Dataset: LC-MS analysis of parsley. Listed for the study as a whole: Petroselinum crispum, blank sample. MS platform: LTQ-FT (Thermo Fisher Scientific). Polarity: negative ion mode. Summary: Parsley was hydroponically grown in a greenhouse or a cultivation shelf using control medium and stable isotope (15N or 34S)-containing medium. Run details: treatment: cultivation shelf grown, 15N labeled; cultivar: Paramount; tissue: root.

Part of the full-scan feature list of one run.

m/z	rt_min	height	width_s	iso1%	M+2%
615.1717	56.10	1.9e4	20	31	-
641.2448	56.10	1.5e4	18	31	-
1088.0360	56.18	1.3e4	10	29	-
741.2454	56.35	2.1e4	30	37	7
1067.3572	56.35	1.5e4	29	-	-
651.1561	56.35	1.2e4	20	33	-
513.1401	56.51	1.6e4	25	34	-
387.1143	56.59	1.4e4	20	-	-
855.1942	56.63	2.0e4	12	47	-
955.9921	56.75	2.2e4	12	25	-
759.2565	56.79	3.3e4	19	42	-
415.1794	57.03	2.3e4	20	27	-
557.2600	57.03	1.7e4	15	24	-
743.2604	57.16	1.6e4	26	32	8
565.1712	57.29	2.1e4	20	33	5
773.2715	57.33	3.5e4	83	41	-
883.1928	57.54	1.1e4	17	53	-
651.2865	57.58	2.2e4	14	32	-
799.2807	57.70	2.1e4	17	-	-
855.1932	57.70	1.2e4	17	51	-
181.0719	57.70	1.2e4	108	-	-
567.2297	57.73	3.8e4	14	29	-
925.4798	58.02	5.4e4	15	48	17
745.3020	58.06	2.1e4	15	35	11
740.2483	58.10	2.0e4	41	-	-
715.2969	58.15	1.1e4	18	37	-
1101.3611	58.31	2.0e4	15	55	18
665.3022	58.40	2.9e4	24	28	8
603.2508	58.40	1.6e4	27	26	-
775.2872	58.44	2.8e4	17	34	8
567.2295	58.52	5.1e4	17	30	-
742.2597	58.52	4.8e4	14	-	-
800.2774	58.60	4.2e4	17	-	-
597.2399	58.60	1.4e4	17	22	-
563.2653	58.60	1.1e4	17	24	-
643.2603	58.76	2.7e4	17	32	-
742.2481	58.76	1.8e4	15	-	-
785.2796	58.76	1.7e4	17	32	-
481.1383	58.93	2.0e4	23	18	-
755.3855	58.97	1.3e4	25	35	-
